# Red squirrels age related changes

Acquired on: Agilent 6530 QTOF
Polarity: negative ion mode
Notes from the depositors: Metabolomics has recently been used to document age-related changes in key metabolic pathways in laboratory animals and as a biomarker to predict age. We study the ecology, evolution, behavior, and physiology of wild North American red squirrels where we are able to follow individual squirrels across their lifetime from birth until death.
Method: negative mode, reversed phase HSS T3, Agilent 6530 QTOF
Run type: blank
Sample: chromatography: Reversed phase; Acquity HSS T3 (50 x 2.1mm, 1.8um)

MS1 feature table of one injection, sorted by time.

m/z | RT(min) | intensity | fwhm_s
858.613 | 25.30 | 2.4e3 | 3
925.587 | 25.30 | 1.5e3 | 6
808.563 | 25.30 | 1.5e3 | 6
956.541 | 25.30 | 1.4e3 | 9
362.946 | 25.30 | 3.4e3 | 31
802.567 | 25.30 | 1.5e3 | 14
428.188 | 25.31 | 1.3e3 | 12
804.579 | 25.32 | 1.9e3 | 8
155.865 | 25.33 | 2.0e3 | 8
862.567 | 25.34 | 2.5e3 | 14
833.524 | 25.34 | 2.3e3 | 17
348.952 | 25.34 | 2.0e3 | 12
207.836 | 25.34 | 1.5e3 | 8
883.541 | 25.35 | 2.4e3 | 9
352.918 | 25.35 | 1.4e3 | 7
205.839 | 25.35 | 1.4e3 | 6
863.582 | 25.35 | 1.4e3 | 5
153.868 | 25.36 | 2.6e3 | 8
159.947 | 25.36 | 2.1e3 | 22
841.632 | 25.37 | 3.7e3 | 10
842.535 | 25.37 | 3.1e3 | 4
207.923 | 25.37 | 2.1e3 | 9
834.531 | 25.37 | 1.5e3 | 12
164.918 | 25.37 | 1.5e3 | 3
909.629 | 25.37 | 1.4e3 | 5
780.569 | 25.39 | 1.7e3 | 6
790.597 | 25.40 | 8.8e3 | 6
992.581 | 25.40 | 4.3e3 | 8
675.476 | 25.41 | 3.0e3 | 6
129.936 | 25.42 | 8.8e3 | 67
914.568 | 25.42 | 3.7e3 | 7
685.506 | 25.42 | 3.2e3 | 4
986.562 | 25.42 | 1.6e3 | 7
826.641 | 25.43 | 2.9e3 | 5
993.586 | 25.43 | 2.2e3 | 9
134.864 | 25.43 | 1.3e3 | 6
768.555 | 25.44 | 4.7e3 | 5
942.554 | 25.44 | 2.8e3 | 7
857.866 | 25.44 | 1.6e3 | 6
840.612 | 25.45 | 3.3e3 | 15
636.557 | 25.45 | 2.5e3 | 4
880.607 | 25.46 | 6.6e3 | 6
792.563 | 25.46 | 1.8e3 | 4
948.602 | 25.46 | 1.5e3 | 4
626.528 | 25.46 | 1.5e3 | 6
838.596 | 25.47 | 6.4e3 | 5
859.546 | 25.47 | 5.1e3 | 4
906.581 | 25.47 | 1.8e3 | 5
883.545 | 25.47 | 1.6e3 | 5
661.505 | 25.49 | 4.6e3 | 6
651.477 | 25.50 | 8.4e3 | 7
871.614 | 25.50 | 6.3e3 | 7
929.560 | 25.50 | 1.3e3 | 4
818.533 | 25.50 | 8.0e3 | 5
793.598 | 25.50 | 5.2e3 | 8
886.533 | 25.50 | 2.7e3 | 6
889.575 | 25.50 | 2.2e3 | 10
850.476 | 25.50 | 1.5e3 | 5
164.919 | 25.50 | 1.5e3 | 4
939.602 | 25.52 | 2.3e3 | 7
808.506 | 25.52 | 1.8e3 | 4
888.569 | 25.52 | 1.5e3 | 12
806.594 | 25.54 | 8.6e3 | 5
864.601 | 25.54 | 2.4e3 | 11
852.653 | 25.54 | 2.1e3 | 6
796.578 | 25.54 | 1.7e3 | 3
942.561 | 25.54 | 1.7e3 | 8
874.579 | 25.55 | 2.6e3 | 7
814.597 | 25.55 | 4.9e3 | 5
882.596 | 25.56 | 2.0e3 | 4
796.561 | 25.56 | 1.9e3 | 4
205.839 | 25.56 | 1.3e3 | 9
794.538 | 25.57 | 3.3e3 | 4
883.558 | 25.57 | 1.7e3 | 5
597.305 | 25.58 | 1.8e3 | 30
844.606 | 25.59 | 3.2e3 | 7
862.544 | 25.59 | 2.4e3 | 5
153.868 | 25.60 | 3.1e3 | 13
859.536 | 25.61 | 4.9e3 | 26
956.975 | 25.61 | 1.5e3 | 255
955.585 | 25.61 | 1.3e3 | 11
601.461 | 25.62 | 2.8e3 | 5
155.865 | 25.62 | 2.0e3 | 13
866.626 | 25.63 | 2.0e3 | 6
883.537 | 25.63 | 1.4e3 | 4
242.943 | 25.64 | 1.6e3 | 53
908.600 | 25.66 | 4.2e3 | 5
776.561 | 25.66 | 4.1e3 | 6
860.541 | 25.66 | 2.9e3 | 47
966.613 | 25.66 | 1.8e3 | 10
976.585 | 25.67 | 1.5e3 | 6
915.590 | 25.68 | 2.5e3 | 12
887.583 | 25.69 | 3.6e3 | 17
959.596 | 25.69 | 1.6e3 | 10
819.616 | 25.70 | 7.5e3 | 7
965.619 | 25.70 | 2.9e3 | 11
752.562 | 25.70 | 3.9e3 | 6
916.590 | 25.70 | 1.8e3 | 12
885.563 | 25.72 | 1.5e3 | 3
891.572 | 25.73 | 1.9e3 | 9
744.555 | 25.74 | 6.5e3 | 5
918.556 | 25.75 | 3.6e3 | 7
816.612 | 25.75 | 2.9e3 | 8
962.564 | 25.75 | 1.6e3 | 7
890.572 | 25.75 | 3.5e3 | 8
102.943 | 25.75 | 2.0e3 | 9
862.555 | 25.75 | 1.5e3 | 12
872.600 | 25.75 | 1.3e3 | 5
882.623 | 25.76 | 6.8e3 | 6
968.583 | 25.76 | 4.3e3 | 8
728.561 | 25.76 | 2.1e3 | 7
950.609 | 25.76 | 1.9e3 | 6
892.567 | 25.76 | 1.6e3 | 8
958.561 | 25.76 | 1.5e3 | 9
115.955 | 25.77 | 1.4e3 | 115
164.922 | 25.77 | 1.4e3 | 9
831.642 | 25.78 | 1.8e3 | 3
985.613 | 25.82 | 2.1e3 | 6
991.634 | 25.83 | 4.8e3 | 7
941.605 | 25.83 | 4.0e3 | 7
866.629 | 25.83 | 3.0e3 | 7
651.474 | 25.84 | 1.3e3 | 5
913.617 | 25.85 | 3.9e3 | 8
981.604 | 25.85 | 2.0e3 | 8
159.947 | 25.85 | 1.9e3 | 45
164.919 | 25.89 | 1.6e3 | 7
752.559 | 25.90 | 1.7e3 | 6
395.390 | 25.91 | 1.5e3 | 5
102.944 | 25.92 | 2.3e3 | 6
339.200 | 25.93 | 7.6e3 | 60
477.305 | 25.94 | 3.5e3 | 23
637.504 | 25.96 | 2.6e3 | 6
164.917 | 25.96 | 1.9e3 | 3
159.950 | 25.96 | 1.9e3 | 6
953.616 | 25.96 | 1.6e3 | 9
807.614 | 25.97 | 2.9e3 | 8
903.589 | 25.98 | 1.5e3 | 10
885.623 | 25.99 | 3.8e3 | 9
848.596 | 25.99 | 1.9e3 | 5
875.596 | 25.99 | 1.7e3 | 4
858.623 | 26.00 | 8.4e3 | 8
859.598 | 26.00 | 5.2e3 | 3
926.610 | 26.00 | 2.9e3 | 8
207.836 | 26.00 | 1.7e3 | 37
882.624 | 26.03 | 1.5e3 | 11
173.929 | 26.04 | 5.8e3 | 5
205.840 | 26.04 | 1.8e3 | 34
352.917 | 26.04 | 1.3e3 | 43
242.943 | 26.06 | 1.3e3 | 9
832.611 | 26.06 | 1.6e3 | 4
911.645 | 26.07 | 3.5e3 | 6
901.610 | 26.07 | 1.7e3 | 9
197.808 | 26.07 | 1.5e3 | 30
835.629 | 26.08 | 1.3e3 | 7
677.493 | 26.09 | 3.5e3 | 6
842.626 | 26.09 | 1.7e3 | 7
533.292 | 26.09 | 1.7e3 | 27
207.923 | 26.10 | 2.3e3 | 47
687.522 | 26.10 | 1.3e3 | 7
892.642 | 26.11 | 1.7e3 | 6
818.631 | 26.12 | 5.9e3 | 5
138.895 | 26.12 | 1.4e3 | 13
914.606 | 26.13 | 4.3e3 | 5
828.658 | 26.13 | 4.0e3 | 6
478.309 | 26.16 | 1.5e3 | 22
102.941 | 26.16 | 3.0e3 | 10
135.897 | 26.20 | 1.5e3 | 38
663.521 | 26.21 | 5.4e3 | 6
979.634 | 26.25 | 2.2e3 | 8
929.601 | 26.25 | 1.8e3 | 8
911.647 | 26.26 | 5.6e3 | 7
901.614 | 26.26 | 2.3e3 | 8
847.637 | 26.26 | 1.9e3 | 6
969.605 | 26.26 | 1.4e3 | 8
833.631 | 26.26 | 4.5e3 | 7
854.672 | 26.26 | 3.9e3 | 6
846.645 | 26.26 | 3.3e3 | 7
164.920 | 26.26 | 1.7e3 | 13
940.618 | 26.27 | 3.6e3 | 6
628.544 | 26.27 | 3.4e3 | 10
728.560 | 26.27 | 2.5e3 | 5
930.605 | 26.27 | 1.4e3 | 6
980.638 | 26.27 | 1.4e3 | 8
724.519 | 26.28 | 2.9e3 | 10
173.958 | 26.28 | 2.6e3 | 5
638.572 | 26.28 | 1.9e3 | 5
778.575 | 26.28 | 1.6e3 | 6
173.927 | 26.31 | 4.7e3 | 5
102.940 | 26.33 | 3.0e3 | 12
284.879 | 26.34 | 1.4e3 | 9
289.919 | 26.36 | 1.9e3 | 29
303.899 | 26.36 | 1.5e3 | 29
173.930 | 26.37 | 5.0e3 | 2
230.873 | 26.38 | 1.7e3 | 13
183.856 | 26.38 | 1.5e3 | 8
188.903 | 26.38 | 1.3e3 | 39
200.859 | 26.40 | 2.0e3 | 9
860.542 | 26.40 | 1.8e3 | 38
164.921 | 26.42 | 1.7e3 | 6
138.894 | 26.43 | 1.5e3 | 12
159.947 | 26.45 | 1.8e3 | 11
164.917 | 26.46 | 1.7e3 | 3
958.610 | 26.46 | 1.6e3 | 9
900.651 | 26.47 | 7.9e3 | 7
173.958 | 26.47 | 3.0e3 | 9
231.931 | 26.47 | 1.7e3 | 44
967.634 | 26.48 | 5.2e3 | 8
917.610 | 26.48 | 4.4e3 | 13
603.476 | 26.49 | 2.2e3 | 5
961.618 | 26.49 | 2.0e3 | 8
985.594 | 26.49 | 1.7e3 | 8
173.926 | 26.50 | 5.7e3 | 9
889.617 | 26.50 | 4.7e3 | 9
901.652 | 26.50 | 2.6e3 | 8
854.671 | 26.50 | 1.8e3 | 5
959.608 | 26.51 | 1.4e3 | 9
957.604 | 26.51 | 2.6e3 | 9
750.535 | 26.56 | 5.6e3 | 6
164.922 | 26.56 | 1.7e3 | 5
654.560 | 26.58 | 8.3e3 | 6
778.576 | 26.58 | 1.9e3 | 6
159.948 | 26.58 | 1.8e3 | 17
664.589 | 26.59 | 6.6e3 | 6
917.629 | 26.61 | 3.2e3 | 6
173.928 | 26.61 | 7.2e3 | 30
943.622 | 26.62 | 5.4e3 | 8
994.653 | 26.62 | 3.1e3 | 9
915.634 | 26.64 | 5.0e3 | 9
983.621 | 26.64 | 2.5e3 | 10
987.631 | 26.64 | 2.2e3 | 9
993.651 | 26.65 | 5.2e3 | 10
875.531 | 26.67 | 1.4e3 | 36
102.941 | 26.69 | 2.9e3 | 5
691.607 | 26.71 | 1.4e3 | 7
164.922 | 26.71 | 1.9e3 | 3
842.672 | 26.71 | 1.5e3 | 8
833.649 | 26.71 | 1.5e3 | 7
770.561 | 26.72 | 2.3e3 | 6
680.576 | 26.73 | 6.1e3 | 7
690.604 | 26.73 | 2.4e3 | 8
928.620 | 26.73 | 1.7e3 | 10
776.550 | 26.74 | 7.3e3 | 6
465.305 | 26.76 | 9.0e3 | 11
639.520 | 26.77 | 2.6e3 | 7
200.858 | 26.79 | 1.6e3 | 7
101.025 | 26.80 | 2.9e3 | 4
102.940 | 26.81 | 3.2e3 | 10
868.645 | 26.84 | 2.0e3 | 7
159.949 | 26.86 | 1.6e3 | 3
218.955 | 26.86 | 1.9e3 | 24
993.650 | 26.87 | 3.7e3 | 8
944.625 | 26.87 | 1.9e3 | 9
847.647 | 26.88 | 7.1e3 | 8
173.958 | 26.88 | 3.1e3 | 14
915.634 | 26.90 | 3.5e3 | 9
796.576 | 26.90 | 2.3e3 | 7
860.670 | 26.90 | 1.7e3 | 4
164.918 | 26.90 | 1.5e3 | 7
943.623 | 26.91 | 2.8e3 | 8
700.599 | 26.91 | 1.4e3 | 6
173.929 | 26.92 | 5.5e3 | 9
642.559 | 26.93 | 2.2e3 | 9
845.673 | 26.94 | 2.3e3 | 9
738.534 | 26.95 | 2.0e3 | 9
289.919 | 26.96 | 1.8e3 | 55
164.923 | 26.97 | 1.8e3 | 7
894.659 | 27.01 | 2.2e3 | 9
600.326 | 27.01 | 1.7e3 | 24
303.898 | 27.01 | 1.5e3 | 45
230.873 | 27.01 | 1.4e3 | 14
102.939 | 27.03 | 2.9e3 | 4
764.551 | 27.03 | 1.3e3 | 7
599.320 | 27.04 | 4.8e3 | 38
872.689 | 27.05 | 1.7e3 | 10
668.576 | 27.06 | 1.3e3 | 6
871.690 | 27.07 | 3.0e3 | 7
665.536 | 27.10 | 2.9e3 | 8
164.924 | 27.11 | 1.7e3 | 9
352.917 | 27.11 | 1.5e3 | 43
242.943 | 27.11 | 1.4e3 | 64
218.955 | 27.16 | 1.4e3 | 9
903.634 | 27.16 | 2.3e3 | 9
931.624 | 27.16 | 1.9e3 | 9
913.662 | 27.17 | 5.9e3 | 9
835.647 | 27.17 | 4.4e3 | 9
981.650 | 27.18 | 3.1e3 | 9
971.619 | 27.20 | 1.5e3 | 11
859.685 | 27.21 | 2.4e3 | 7
159.947 | 27.21 | 1.7e3 | 23
184.911 | 27.22 | 1.5e3 | 21
138.895 | 27.23 | 1.3e3 | 64
188.903 | 27.26 | 1.4e3 | 40
764.549 | 27.27 | 3.8e3 | 7
668.575 | 27.28 | 3.4e3 | 7
847.540 | 27.28 | 1.4e3 | 35
678.604 | 27.29 | 1.5e3 | 6
230.871 | 27.29 | 1.4e3 | 4
199.850 | 27.33 | 1.4e3 | 43
102.953 | 27.34 | 2.5e3 | 5
188.902 | 27.37 | 1.5e3 | 16
888.570 | 27.38 | 1.7e3 | 153
205.840 | 27.40 | 2.1e3 | 61
920.676 | 27.41 | 1.8e3 | 9
921.686 | 27.41 | 1.7e3 | 12
846.661 | 27.42 | 4.4e3 | 8
303.898 | 27.43 | 1.5e3 | 48
942.635 | 27.44 | 3.2e3 | 7
856.688 | 27.44 | 2.6e3 | 8
784.571 | 27.45 | 1.3e3 | 8
847.660 | 27.46 | 2.6e3 | 7
848.655 | 27.46 | 2.3e3 | 8
249.844 | 27.47 | 1.5e3 | 14
102.939 | 27.51 | 3.4e3 | 5
164.921 | 27.52 | 2.0e3 | 3
226.978 | 27.52 | 1.5e3 | 23
249.842 | 27.52 | 1.4e3 | 12
284.877 | 27.53 | 1.5e3 | 42
183.856 | 27.53 | 1.3e3 | 26
200.858 | 27.54 | 2.3e3 | 34
466.308 | 27.56 | 1.6e3 | 29
164.924 | 27.56 | 2.0e3 | 6
927.522 | 27.57 | 1.7e3 | 54
666.604 | 27.59 | 5.1e3 | 7
659.576 | 27.60 | 1.8e3 | 8
742.539 | 27.63 | 2.6e3 | 30
102.934 | 27.65 | 3.2e3 | 4
859.535 | 27.66 | 8.6e3 | 55
860.539 | 27.70 | 4.5e3 | 52
102.954 | 27.70 | 2.5e3 | 4
859.679 | 27.72 | 2.2e3 | 11
164.921 | 27.75 | 2.0e3 | 8
230.873 | 27.76 | 1.7e3 | 10
249.844 | 27.76 | 1.3e3 | 13
230.871 | 27.77 | 1.8e3 | 7
692.620 | 27.78 | 5.5e3 | 7
102.943 | 27.79 | 3.3e3 | 23
466.309 | 27.79 | 1.4e3 | 14
474.286 | 27.80 | 3.9e3 | 33
259.871 | 27.81 | 1.3e3 | 32
480.323 | 27.81 | 2.0e3 | 25
479.320 | 27.86 | 5.9e3 | 24
183.856 | 27.86 | 1.5e3 | 15
289.918 | 27.86 | 1.4e3 | 56
242.943 | 27.88 | 1.5e3 | 49
218.956 | 27.91 | 1.5e3 | 16
197.808 | 27.93 | 1.4e3 | 18
995.666 | 27.95 | 3.4e3 | 10
918.654 | 27.95 | 1.5e3 | 11
927.678 | 27.96 | 8.4e3 | 9
945.639 | 27.96 | 2.3e3 | 10
849.662 | 27.97 | 5.5e3 | 9
919.649 | 27.97 | 1.6e3 | 10
917.650 | 27.98 | 3.0e3 | 10
985.636 | 27.99 | 2.0e3 | 10
102.934 | 28.13 | 3.2e3 | 3
692.620 | 28.14 | 4.8e3 | 8
465.305 | 28.15 | 2.9e3 | 25
102.953 | 28.16 | 2.7e3 | 3
766.558 | 28.16 | 1.5e3 | 12
479.321 | 28.17 | 5.7e3 | 29
183.856 | 28.17 | 1.4e3 | 67
249.844 | 28.17 | 1.3e3 | 10
754.566 | 28.21 | 2.0e3 | 9
159.947 | 28.21 | 2.0e3 | 131
230.872 | 28.21 | 1.7e3 | 10
658.590 | 28.22 | 2.1e3 | 7
480.324 | 28.22 | 2.0e3 | 26
284.878 | 28.22 | 1.5e3 | 70
242.942 | 28.25 | 1.4e3 | 14
135.897 | 28.27 | 1.5e3 | 127
836.539 | 28.27 | 1.5e3 | 45
248.961 | 28.29 | 2.9e3 | 218
230.872 | 28.31 | 1.9e3 | 58
835.534 | 28.35 | 2.9e3 | 53
798.590 | 28.35 | 1.9e3 | 7
164.920 | 28.37 | 2.0e3 | 8
792.578 | 28.37 | 1.4e3 | 9
198.931 | 28.38 | 2.3e3 | 167
102.942 | 28.39 | 2.9e3 | 4
132.869 | 28.39 | 1.6e3 | 39
199.850 | 28.39 | 1.3e3 | 65
657.522 | 28.42 | 1.9e3 | 9
780.582 | 28.44 | 2.3e3 | 8
684.605 | 28.47 | 1.6e3 | 8
164.924 | 28.47 | 1.8e3 | 7
680.621 | 28.49 | 4.2e3 | 9
132.869 | 28.50 | 1.4e3 | 8
102.944 | 28.53 | 2.9e3 | 7
132.868 | 28.62 | 1.5e3 | 3
922.692 | 28.67 | 1.7e3 | 12
164.923 | 28.70 | 1.8e3 | 10
164.920 | 28.75 | 1.8e3 | 8
242.940 | 28.75 | 1.4e3 | 5
956.974 | 28.79 | 1.5e3 | 68
284.876 | 28.83 | 1.4e3 | 4
164.922 | 29.01 | 2.0e3 | 42
102.934 | 29.07 | 2.9e3 | 3
132.869 | 29.07 | 1.5e3 | 37
909.550 | 29.17 | 1.6e3 | 27
684.608 | 29.20 | 2.4e3 | 11
780.580 | 29.21 | 2.3e3 | 12
747.519 | 29.22 | 1.8e3 | 24
768.575 | 29.23 | 1.7e3 | 10
685.609 | 29.23 | 1.4e3 | 11
781.586 | 29.24 | 1.6e3 | 11
230.871 | 29.28 | 2.0e3 | 20
135.897 | 29.37 | 1.5e3 | 24
159.948 | 29.42 | 1.6e3 | 16
778.585 | 29.56 | 1.7e3 | 10
230.871 | 29.69 | 1.4e3 | 15
230.874 | 29.70 | 1.3e3 | 11
102.945 | 29.77 | 3.1e3 | 17
132.872 | 29.79 | 1.6e3 | 8
230.874 | 29.87 | 1.5e3 | 14
